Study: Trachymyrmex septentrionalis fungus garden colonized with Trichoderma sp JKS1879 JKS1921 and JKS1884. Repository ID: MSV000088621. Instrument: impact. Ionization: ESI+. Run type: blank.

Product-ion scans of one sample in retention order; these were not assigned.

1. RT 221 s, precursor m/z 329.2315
329.228   100, 202.109   18, 243.087   9, 107.098   8, 202.060   8, 172.097   7, 243.056   7, 217.042   7, 276.169   6, 318.897   6, 256.945   6, 222.938   6, 173.064   5, 149.020   5, 217.129   5, 236.073   5, 245.142   5, 255.135   5

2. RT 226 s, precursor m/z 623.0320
540.005   100, 623.032   96, 477.989   38, 558.017   34, 393.970   23, 475.993   23, 455.986   22, 413.977   16, 415.971   14, 331.953   13, 541.010   12, 351.959   9, 289.943   7, 353.954   6, 457.984   6, 395.965   5, 373.963   5, 478.989   4

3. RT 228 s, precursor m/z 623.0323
540.005   100, 623.032   97, 477.988   42, 558.017   33, 393.969   25, 475.993   24, 455.987   21, 415.972   15, 413.975   14, 331.951   13, 541.008   11, 351.959   11, 289.944   7, 457.984   7, 290.928   5, 287.947   5, 353.954   5, 395.965   4

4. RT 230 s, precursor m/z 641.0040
602.023   100, 640.997   39, 603.023   23, 518.004   12, 582.027   11, 456.001   10, 540.008   9, 458.803   8, 445.047   7, 402.046   7, 183.104   7, 262.929   7, 374.036   6, 637.971   6, 395.427   6, 437.983   6, 125.104   6, 622.040   5

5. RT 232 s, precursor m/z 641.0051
602.024   100, 603.035   21, 641.014   14, 582.021   13, 195.036   9, 618.940   8, 185.042   8, 234.903   8, 145.031   7, 319.166   7, 208.005   7, 309.145   7, 299.024   7, 564.037   7, 120.083   6, 177.062   6, 387.170   6, 179.149   6

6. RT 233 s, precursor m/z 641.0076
602.028   100, 603.030   18, 562.004   10, 622.018   9, 328.005   8, 540.012   7, 355.209   7, 281.180   6, 127.047   6, 455.992   6, 623.036   6, 641.012   6, 512.487   6, 582.034   6, 538.980   5, 197.078   5, 583.034   5, 189.970   5

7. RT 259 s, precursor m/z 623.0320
540.005   100, 623.032   96, 477.989   43, 558.016   34, 393.970   24, 475.993   24, 455.986   23, 413.977   17, 415.972   13, 541.008   13, 331.953   12, 351.959   7, 289.945   7, 457.983   6, 329.956   5, 478.989   5, 395.966   5, 269.938   4

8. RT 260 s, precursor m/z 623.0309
540.005   100, 623.032   89, 477.989   40, 558.016   35, 475.993   22, 393.970   22, 455.987   18, 413.977   16, 415.971   15, 541.008   11, 331.953   11, 351.961   11, 457.982   7, 289.944   6, 353.955   5, 291.938   5, 333.950   5, 287.948   5

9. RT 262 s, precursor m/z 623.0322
540.005   100, 623.033   95, 477.988   38, 558.016   33, 393.971   21, 475.993   19, 455.987   19, 415.972   16, 413.975   15, 331.954   12, 541.006   12, 351.962   8, 457.984   7, 289.945   6, 287.947   5, 478.984   5, 395.966   5, 353.955   4

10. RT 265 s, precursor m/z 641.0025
602.024   100, 540.015   8, 242.912   8, 331.189   7, 254.886   7, 607.369   7, 138.124   6, 190.871   6, 249.089   6, 300.156   6, 444.989   6, 465.127   6, 462.889   6, 624.035   6

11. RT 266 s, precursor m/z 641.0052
602.023   100, 603.032   18, 641.007   15, 214.044   8, 460.999   8, 248.137   7, 467.215   7, 184.078   7, 244.893   7, 582.020   6, 374.125   6, 396.115   6, 531.158   6, 228.113   5, 284.184   5, 224.990   5, 585.135   5, 617.930   5

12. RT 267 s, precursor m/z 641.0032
602.023   100, 296.088   10, 453.016   10, 120.053   8, 520.001   8, 622.025   8, 518.014   8, 640.995   7, 227.974   7, 338.898   7, 344.985   7, 413.962   7, 238.103   7, 107.091   6, 273.091   6, 133.979   6, 149.013   6, 599.290   6

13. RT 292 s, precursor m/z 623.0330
540.006   100, 623.032   97, 477.989   42, 558.016   38, 475.994   23, 393.969   22, 455.988   22, 413.977   15, 415.973   14, 541.009   13, 331.954   12, 351.962   10, 289.944   7, 457.985   7, 353.955   6, 287.947   5, 478.987   5, 291.938   5

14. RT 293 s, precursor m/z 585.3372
216.124   100, 202.108   30, 217.126   19, 159.069   18, 558.020   16, 123.123   9, 324.219   8, 371.216   8, 130.056   4, 204.970   4, 146.123   4, 352.938   3, 99.043   3, 107.086   3, 367.200   3, 353.171   3

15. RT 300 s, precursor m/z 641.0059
602.024   100, 641.013   54, 517.996   25, 603.021   25, 154.075   24, 251.067   24, 624.319   20, 97.111   18, 368.997   18, 556.986   17, 402.872   16, 289.096   16, 387.087   16, 345.136   15

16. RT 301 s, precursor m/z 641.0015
602.024   100, 518.003   16, 328.061   13, 603.045   12, 602.977   11, 187.114   10, 360.145   10, 564.979   10, 328.357   10, 619.980   10, 545.200   10, 504.882   9, 167.116   9, 340.220   9, 393.965   9, 336.949   9, 502.252   9, 295.221   8

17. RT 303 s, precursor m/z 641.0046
602.024   100, 603.020   22, 581.071   14, 244.035   13, 352.988   12, 513.384   12, 425.316   12, 193.076   12, 572.227   12, 453.267   11, 477.200   11, 187.126   10, 622.077   10, 354.937   10, 341.100   10

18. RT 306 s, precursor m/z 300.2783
145.104   100, 140.146   14, 284.180   12, 159.119   12, 169.105   11, 209.155   10, 253.199   8, 131.092   7, 239.177   7, 285.267   6, 197.135   6, 173.098   5, 205.002   5, 170.949   5, 170.157   5, 127.080   5, 190.961   5, 274.883   5

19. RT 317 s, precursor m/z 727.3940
247.085   100, 229.078   69, 273.104   29, 203.059   25, 259.085   25, 283.083   24, 257.072   23, 231.089   22, 217.075   21, 265.072   21, 271.083   20, 248.086   15, 211.070   14, 289.097   14, 189.045   14, 253.069   12, 285.109   11, 199.070   11

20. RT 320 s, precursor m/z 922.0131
922.009   100, 790.010   6, 246.085   5, 184.082   5, 644.009   5, 97.071   4, 472.260   4, 175.029   4, 245.071   4, 542.996   4, 256.127   4, 425.196   4, 774.971   4

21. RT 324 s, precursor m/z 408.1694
149.063   100, 259.049   49, 315.110   42, 121.032   22, 287.082   17, 217.084   14, 150.066   11, 167.072   6, 241.036   6, 316.113   5, 297.099   5, 279.091   4, 122.031   4, 269.075   4, 195.102   4, 313.106   3, 223.025   3

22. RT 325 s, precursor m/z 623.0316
540.006   100, 623.032   94, 477.989   38, 558.017   36, 393.969   24, 475.993   20, 455.987   18, 415.971   15, 413.976   13, 541.009   12, 331.954   10, 351.959   9, 289.943   6, 457.981   5, 269.936   5, 478.991   5, 559.020   4, 391.975   4

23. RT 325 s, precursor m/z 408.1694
149.064   100, 259.050   49, 315.108   43, 217.083   33, 121.030   26, 287.082   24, 150.067   16, 241.038   12, 316.108   11, 260.053   10, 223.028   10, 171.002   8, 195.088   7, 247.094   6, 297.120   5, 167.075   5, 255.130   5, 123.124   5

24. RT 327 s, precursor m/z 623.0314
540.006   100, 623.033   86, 477.988   37, 558.016   34, 455.986   26, 475.993   24, 393.970   21, 413.977   15, 415.972   15, 331.954   14, 541.009   12, 351.961   10, 289.942   9, 457.983   8, 353.956   6, 291.938   5, 333.947   5, 395.968   5

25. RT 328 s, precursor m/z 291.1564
291.155   100, 203.114   16, 202.109   16, 145.054   13, 135.120   11, 123.122   9, 105.079   9, 144.068   7, 209.123   7, 117.071   6, 204.111   6, 242.249   6, 197.011   6, 271.124   6, 95.097   6, 176.117   6, 256.936   6, 143.104   5

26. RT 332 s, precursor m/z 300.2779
140.147   100, 298.311   39, 284.299   28, 209.153   25, 282.314   25, 106.089   22, 123.123   22, 161.140   18, 280.265   18, 282.278   17, 258.111   15, 171.131   13, 283.217   13, 121.104   12, 159.122   12, 198.223   12, 202.107   12, 105.074   11

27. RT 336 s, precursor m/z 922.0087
922.016   100, 226.122   10, 376.197   9, 369.152   8, 101.078   8, 179.057   8, 375.156   8, 331.186   7, 299.204   7, 233.176   7, 207.098   7, 591.775   7, 138.054   7, 373.182   7, 145.111   7, 565.967   7, 545.252   6, 265.130   6

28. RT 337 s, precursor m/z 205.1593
107.054   100, 135.084   16, 108.058   10, 121.067   9, 149.100   5, 103.060   4

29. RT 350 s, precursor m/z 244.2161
242.284   100, 124.093   11, 97.109   8, 140.151   8, 147.083   8, 132.978   7, 114.139   7, 162.086   6, 229.080   6, 191.024   6, 196.061   6, 242.139   6, 203.085   6, 148.090   5

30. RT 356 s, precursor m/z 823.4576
257.113   100, 370.198   64, 455.250   42, 342.203   29, 284.166   12, 369.209   12, 328.182   11, 355.195   11, 128.076   10, 258.114   9, 371.199   9, 343.194   8, 282.919   8, 440.238   8, 270.146   7, 217.102   7, 101.076   6, 623.017   6

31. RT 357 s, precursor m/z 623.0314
540.006   100, 623.032   89, 477.988   35, 558.017   31, 475.995   22, 393.971   21, 455.988   17, 413.977   14, 415.972   13, 331.954   13, 541.008   11, 289.945   8, 351.960   8, 125.995   6, 457.983   5, 478.986   5, 287.948   5, 333.949   5

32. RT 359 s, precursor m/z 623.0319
623.032   100, 540.006   97, 477.989   43, 558.017   34, 475.992   23, 455.988   22, 393.969   22, 413.977   17, 415.973   15, 331.953   13, 541.007   11, 351.959   10, 457.983   7, 353.955   6, 289.943   6, 373.965   5, 478.987   5, 329.959   5

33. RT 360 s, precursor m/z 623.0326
540.005   100, 623.030   91, 477.989   39, 558.015   33, 393.970   26, 475.992   24, 455.986   24, 413.976   14, 415.973   14, 331.952   12, 541.006   11, 351.957   9, 289.942   7, 457.984   7, 395.964   5, 478.990   5, 287.947   5, 329.957   5

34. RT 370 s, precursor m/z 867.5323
498.292   100, 612.406   60, 711.404   51, 413.239   42, 296.196   34, 381.246   32, 839.537   29, 300.154   27, 499.295   27, 608.375   26, 810.469   20, 613.411   18, 523.322   18, 412.252   17, 712.414   17, 840.542   15, 736.432   14, 399.220   14

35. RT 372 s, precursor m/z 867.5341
711.405   100, 498.291   83, 484.273   79, 399.220   65, 612.414   59, 523.324   53, 509.309   46, 381.253   45, 296.202   42, 712.418   34, 608.380   33, 839.540   33, 438.273   31, 499.288   28, 613.407   28, 840.539   27, 286.137   24, 300.152   24

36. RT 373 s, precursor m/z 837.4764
271.129   100, 384.210   68, 469.267   47, 369.211   20, 272.137   17, 142.088   15, 470.266   14, 385.214   11, 284.158   9, 257.113   9, 356.214   8, 266.149   7, 386.212   7, 328.182   6, 102.063   5, 283.179   5, 471.267   5, 339.193   4

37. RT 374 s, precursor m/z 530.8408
269.186   100, 212.166   86, 368.253   44, 184.171   40, 118.127   34, 340.260   25, 270.191   15, 213.170   12, 453.308   11, 129.106   10, 231.208   10, 369.260   8, 310.207   6, 356.192   6, 242.150   5, 299.175   5, 521.832   5, 341.264   5

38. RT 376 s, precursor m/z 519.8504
269.186   100, 212.165   73, 368.253   50, 299.171   33, 356.193   28, 340.257   26, 184.171   24, 271.141   18, 270.190   17, 271.176   17, 453.306   15, 118.127   15, 384.224   14, 129.105   14, 441.278   13, 328.195   11, 257.123   11, 213.169   10

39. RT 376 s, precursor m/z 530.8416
212.166   100, 269.186   87, 118.126   46, 184.171   40, 368.254   32, 340.261   21, 213.168   17, 185.172   14, 270.188   13, 231.207   8, 129.104   8, 242.155   8, 310.208   7, 299.169   6, 119.131   6, 369.253   5, 356.196   5, 214.170   5

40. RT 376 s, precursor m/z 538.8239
538.823   100, 536.613   27, 529.821   25, 530.322   14, 521.308   11, 520.805   7, 289.159   6, 521.820   6, 338.687   5, 339.183   5, 372.205   5, 360.192   5, 467.771   4, 212.162   4, 530.836   4, 381.717   4, 453.209   4, 537.275   4

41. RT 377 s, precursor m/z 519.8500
269.185   100, 212.167   50, 368.257   30, 184.171   27, 356.197   23, 184.077   20, 299.171   20, 257.123   18, 242.149   18, 213.168   16, 328.195   14, 214.120   13, 369.255   13, 469.283   13, 118.128   13, 340.260   12, 270.190   12, 129.105   10

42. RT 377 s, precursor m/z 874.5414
512.306   100, 413.239   53, 612.408   52, 300.156   41, 725.421   32, 513.310   28, 608.378   26, 381.249   24, 839.538   22, 498.295   22, 523.321   21, 296.196   17, 824.492   16, 613.412   16, 626.428   14, 840.544   12, 625.365   12, 736.437   11

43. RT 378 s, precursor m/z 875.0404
512.306   100, 413.235   87, 300.156   74, 612.403   63, 381.246   62, 184.074   55, 498.294   54, 513.305   47, 296.197   45, 725.419   44, 613.407   36, 839.528   36, 608.368   35, 523.323   34, 256.299   34, 509.308   33, 609.375   30, 282.145   27

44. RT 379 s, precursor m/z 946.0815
754.486   100, 738.416   42, 440.249   42, 755.486   37, 768.502   33, 653.360   30, 355.198   23, 769.498   19, 441.247   12, 739.414   11, 282.182   10, 654.370   10, 509.309   10, 756.494   9, 374.239   8, 851.505   7, 381.249   7, 270.143   6

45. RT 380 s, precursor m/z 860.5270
440.249   100, 612.406   78, 355.196   63, 667.377   38, 381.249   38, 296.198   29, 256.128   28, 738.409   26, 441.248   26, 668.382   23, 442.264   22, 568.310   19, 613.413   18, 184.074   15, 443.266   14, 823.472   13, 509.304   13, 382.260   12

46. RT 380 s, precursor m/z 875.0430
184.075   100, 498.292   76, 413.241   51, 399.221   41, 296.197   38, 440.251   35, 256.304   34, 612.403   34, 725.414   29, 613.417   28, 523.323   27, 839.542   27, 412.254   25, 499.295   24, 300.156   23, 512.312   23, 824.486   22, 381.251   22

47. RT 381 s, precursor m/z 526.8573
283.201   100, 226.181   87, 198.187   55, 356.191   33, 299.170   31, 382.270   30, 271.177   20, 242.150   19, 354.276   17, 118.126   15, 284.204   15, 467.322   15, 257.126   14, 271.142   13, 441.276   12, 214.120   12, 328.198   11, 469.276   10

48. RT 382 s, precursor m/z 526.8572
226.181   100, 283.201   95, 198.187   63, 299.173   45, 382.267   33, 356.192   25, 271.177   24, 284.205   21, 118.128   21, 354.274   19, 214.119   17, 328.199   17, 467.316   15, 242.150   15, 367.228   14, 383.271   12, 271.138   11, 257.122   10

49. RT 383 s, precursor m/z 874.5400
498.291   100, 413.239   42, 612.410   39, 725.421   37, 499.293   28, 608.379   26, 300.157   25, 381.249   22, 726.423   21, 839.532   20, 296.197   20, 613.409   18, 824.496   18, 523.331   16, 412.254   15, 327.199   13, 626.348   12, 184.077   11

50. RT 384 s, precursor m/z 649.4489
649.452   100, 235.132   2, 647.320   1, 137.132   1, 177.100   1, 331.218   1, 585.197   1, 243.102   1, 191.186   1, 335.219   1, 176.061   1, 199.116   1, 280.122   1, 228.128   1, 167.091   1, 519.246   1, 488.488   1, 528.276   1

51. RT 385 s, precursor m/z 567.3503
256.129   100, 369.211   28, 257.130   14, 101.077   13, 128.073   9, 214.155   8, 565.649   7, 482.299   6, 242.151   5, 129.072   4, 100.080   4, 341.216   4, 564.646   3

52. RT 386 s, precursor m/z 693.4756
693.480   100, 207.098   4, 247.086   4, 298.249   3, 417.057   3, 165.133   3, 177.113   3, 277.216   3, 549.290   3, 379.350   3, 287.165   3, 401.283   2, 629.467   2

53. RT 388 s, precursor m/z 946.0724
769.485   100, 770.484   42, 440.250   39, 768.500   38, 355.199   34, 738.413   31, 837.487   27, 724.407   24, 653.360   23, 282.182   18, 838.490   13, 771.492   13, 523.321   11, 395.264   11, 639.352   11, 270.146   10, 755.472   10, 652.372   9

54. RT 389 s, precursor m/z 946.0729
769.484   100, 770.489   45, 440.249   44, 768.501   42, 653.362   34, 738.413   28, 355.199   24, 837.480   23, 523.323   14, 838.488   13, 282.181   13, 654.366   12, 771.487   12, 341.179   12, 739.415   11, 441.252   11, 395.265   11, 667.378   10

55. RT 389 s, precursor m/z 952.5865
768.499   100, 769.502   48, 738.415   31, 440.249   26, 653.361   20, 355.196   14, 739.416   12, 851.502   12, 770.503   11, 441.252   8, 654.366   7, 523.320   7, 282.181   6, 852.505   6, 651.384   6, 568.311   5, 938.536   4, 374.238   4

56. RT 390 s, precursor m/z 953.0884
768.499   100, 769.501   42, 738.415   41, 440.249   39, 653.362   30, 355.198   24, 851.502   16, 777.451   13, 770.504   13, 739.418   13, 654.368   11, 441.253   9, 282.181   8, 523.319   7, 568.307   7, 852.500   7, 270.146   6, 651.384   5

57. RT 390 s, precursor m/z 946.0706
755.467   100, 756.470   37, 440.250   35, 738.415   33, 653.361   24, 355.195   23, 769.483   19, 739.418   14, 282.182   11, 851.503   10, 768.501   9, 757.471   9, 654.363   9, 770.486   8, 381.251   8, 441.253   8, 638.353   6, 270.146   6

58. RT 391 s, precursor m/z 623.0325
540.006   100, 623.031   97, 477.988   38, 558.016   33, 455.985   22, 393.970   22, 475.993   20, 541.006   13, 413.977   13, 415.973   13, 331.952   11, 351.959   8, 457.982   7, 289.942   7, 324.224   5, 478.986   5, 353.954   5, 287.950   5

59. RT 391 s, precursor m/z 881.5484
512.308   100, 413.239   60, 300.156   50, 612.403   44, 739.439   43, 498.292   43, 381.249   33, 296.193   32, 414.241   30, 513.307   26, 626.418   25, 608.378   22, 523.324   20, 327.206   17, 725.419   17, 382.252   16, 613.420   16, 839.542   16

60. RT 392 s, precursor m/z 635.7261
355.197   100, 270.144   94, 282.181   68, 199.110   66, 299.171   40, 440.249   37, 197.130   25, 384.223   23, 356.200   19, 242.151   17, 395.264   17, 271.149   14, 283.185   12, 229.156   12, 169.136   11, 481.273   10, 214.120   9, 357.216   9

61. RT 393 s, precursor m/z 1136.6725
440.250   100, 738.419   84, 653.363   58, 355.198   48, 654.367   28, 441.249   26, 739.417   26, 851.500   21, 568.313   17, 270.144   10, 356.201   10, 1136.667   9, 852.507   8, 740.417   7, 1033.615   6, 938.534   6, 569.317   5, 920.536   5

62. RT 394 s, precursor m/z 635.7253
355.198   100, 270.146   98, 199.110   65, 282.182   47, 299.170   46, 440.253   42, 197.130   33, 283.184   27, 441.251   25, 356.196   24, 242.151   23, 229.155   22, 384.224   21, 169.135   20, 356.228   17, 497.300   11, 374.238   11, 395.265   10

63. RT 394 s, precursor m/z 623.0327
540.005   100, 623.032   92, 477.989   37, 558.016   32, 393.970   22, 475.992   19, 455.987   18, 413.976   15, 415.972   15, 541.006   11, 331.954   10, 351.958   7, 457.984   6, 289.943   5, 478.990   4, 353.958   4, 329.956   4, 290.930   4

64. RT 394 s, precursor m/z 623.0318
540.005   100, 623.032   84, 558.016   37, 477.988   37, 475.995   25, 393.969   21, 455.987   19, 413.976   17, 331.953   13, 415.972   13, 541.009   11, 351.960   10, 289.942   8, 457.985   7, 287.949   6, 478.985   5, 269.936   4, 290.928   4

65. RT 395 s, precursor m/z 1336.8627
751.474   100, 1049.641   46, 752.477   34, 453.307   32, 1219.747   32, 666.419   32, 1050.645   31, 1220.757   25, 964.588   22, 586.398   18, 567.352   16, 597.334   14, 1106.654   13, 965.589   12, 865.521   12, 667.416   12, 368.257   9, 1221.765   9

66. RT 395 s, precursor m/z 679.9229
269.186   100, 368.255   91, 212.166   49, 453.306   46, 118.128   34, 340.265   30, 608.379   28, 184.170   26, 369.251   18, 341.262   17, 454.310   16, 213.173   13, 231.208   11, 242.158   11, 609.369   9, 270.190   8, 288.227   7, 493.797   6

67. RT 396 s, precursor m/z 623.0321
540.006   100, 623.031   93, 477.988   43, 558.017   39, 393.970   25, 475.993   24, 455.987   22, 415.970   20, 413.977   18, 541.008   13, 331.956   10, 351.958   9, 457.984   7, 269.936   7, 353.956   6, 289.943   6, 287.949   6, 395.966   5

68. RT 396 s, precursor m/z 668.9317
269.186   100, 368.255   96, 453.304   57, 212.167   30, 384.223   28, 340.260   27, 299.172   26, 369.256   22, 469.276   21, 512.285   20, 271.176   19, 454.313   14, 654.352   14, 441.275   13, 597.333   11, 184.174   11, 666.432   11, 356.193   11

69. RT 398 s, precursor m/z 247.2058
107.054   100, 135.084   48, 163.115   21, 108.058   7, 148.090   7, 136.088   6, 124.090   5, 149.095   3

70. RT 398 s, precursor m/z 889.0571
512.309   100, 413.240   49, 626.429   30, 300.155   24, 608.372   20, 381.248   18, 523.320   18, 513.314   18, 739.426   17, 509.303   16, 414.243   15, 736.439   13, 296.197   13, 412.253   11, 639.378   11, 853.559   11, 640.383   10, 510.320   10

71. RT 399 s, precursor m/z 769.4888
282.181   100, 197.129   35, 395.266   29, 769.487   27, 283.183   17, 524.310   14, 169.138   14, 228.170   9, 367.272   8, 411.221   8, 199.143   8, 229.158   7, 246.181   7, 396.267   6, 184.076   6, 196.146   6, 393.214   6, 198.135   5

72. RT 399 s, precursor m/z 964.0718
791.465   100, 792.467   43, 440.249   41, 738.416   32, 355.197   31, 653.364   28, 769.486   20, 739.416   14, 770.489   13, 851.499   10, 793.480   10, 654.365   10, 270.148   7, 441.251   7, 852.508   6, 740.419   6, 356.199   5, 282.183   5

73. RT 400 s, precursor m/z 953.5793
769.483   100, 440.250   43, 770.488   42, 738.415   36, 653.361   27, 355.197   25, 739.420   15, 851.503   12, 771.488   10, 654.367   10, 441.253   9, 395.265   9, 282.180   8, 652.367   7, 523.325   6, 852.497   6, 568.309   6, 270.145   5

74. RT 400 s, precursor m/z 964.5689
791.464   100, 792.467   50, 440.249   41, 738.414   30, 653.364   24, 355.195   23, 769.483   20, 793.468   14, 739.418   13, 770.491   11, 654.365   7, 851.495   7, 852.501   6, 270.147   6, 441.249   6, 375.221   5, 568.307   5, 356.201   5
